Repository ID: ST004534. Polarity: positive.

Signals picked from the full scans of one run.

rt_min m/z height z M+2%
1.07 639.572 9.3e4 - -
1.08 613.517 3.3e5 - -
1.08 642.617 2.2e5 - -
1.08 636.288 1.2e5 - -
1.08 633.111 9.5e4 - -
1.10 606.404 1.7e5 - -
1.10 607.231 1.5e5 - -
1.10 610.356 1.4e5 - -
1.10 625.369 1.3e5 - -
1.10 620.596 1.2e5 - -
1.11 631.526 1.9e5 - -
1.11 639.532 1.8e5 1 -
1.11 636.464 1.2e5 - -
1.12 603.598 2.4e5 - -
1.12 643.564 1.9e5 - -
1.12 640.352 1.7e5 - -
1.12 614.517 1.4e5 - -
1.12 620.291 1.1e5 - -
1.13 636.502 2.1e5 - -
1.13 622.399 1.8e5 - -
1.14 642.444 2.2e5 - -
1.14 608.439 2.2e5 - -
1.14 616.535 1.6e5 - -
1.14 624.556 1.1e5 - -
1.14 600.606 1.1e5 - -
1.15 647.503 3.7e5 - -
1.15 634.642 2.2e5 - -
1.15 644.461 1.5e5 - -
1.15 643.620 1.2e5 - -
1.15 630.513 1.1e5 - -
1.15 637.633 9.4e4 - -
1.17 645.474 2.9e5 - -
1.17 635.460 2.9e5 - -
1.17 631.113 2.7e5 - -
1.17 633.451 2.0e5 - -
1.17 646.450 1.7e5 - -
1.17 634.542 1.5e5 - -
1.17 614.451 1.3e5 - -
1.17 629.316 1.3e5 - -
1.17 644.631 1.2e5 - -
1.17 613.182 9.6e4 - -
1.18 604.465 6.6e5 - -
1.18 603.586 1.9e5 - -
1.18 619.563 1.6e5 - -
1.18 643.492 1.0e5 - -
1.19 646.543 4.0e5 - -
1.19 640.500 3.6e5 - -
1.19 600.474 2.1e5 - -
1.19 615.625 1.2e5 - -
1.23 679.543 9.3e4 - -
1.23 675.600 8.7e4 - -
1.24 654.565 1.9e5 - -
1.24 660.526 1.4e5 - -
1.24 658.614 1.2e5 - -
1.24 662.512 7.1e4 - -
1.24 694.601 3.6e4 - -
1.25 695.466 9.9e4 - -
1.25 679.513 6.9e4 - -
1.25 663.492 5.9e4 - -
1.25 661.612 4.7e4 - -
1.25 653.662 3.6e4 - -
1.25 669.398 3.6e4 - -
1.25 654.513 3.0e4 - -
1.26 650.334 2.9e5 - -
1.26 657.584 2.8e5 1 -
1.26 669.556 2.1e5 - -
1.26 650.650 1.9e5 - -
1.26 678.477 1.6e5 - -
1.26 687.442 1.0e5 - -
1.26 655.529 5.0e4 - -
1.26 676.602 4.0e4 - -
1.26 651.431 3.4e4 - -
1.26 668.690 3.2e4 - -
1.27 665.459 5.8e5 - -
1.27 659.524 3.3e5 - -
1.27 656.495 1.0e5 - -
1.27 663.343 6.9e4 - -
1.27 669.505 5.8e4 - -
1.27 678.308 5.5e4 - -
1.27 671.314 5.1e4 - -
1.27 681.543 4.7e4 - -
1.27 651.608 3.1e4 - -
1.27 671.515 2.5e4 - -
1.29 663.570 2.7e5 - -
1.29 665.304 2.4e5 - -
1.29 691.544 2.3e5 - -
1.29 699.512 1.4e5 - -
1.29 667.434 1.1e5 - -
1.29 656.467 1.1e5 - -
1.29 683.432 6.7e4 - -
1.30 684.612 2.7e5 - -
1.30 650.479 1.3e5 - -
1.30 671.411 7.8e4 - -
1.30 699.473 7.0e4 - -
1.30 650.874 4.2e4 - -
1.30 668.580 4.2e4 - -
1.30 670.397 4.1e4 - -
1.30 674.631 3.2e4 - -
1.30 656.618 2.9e4 - -
1.31 672.576 2.3e6 1 -
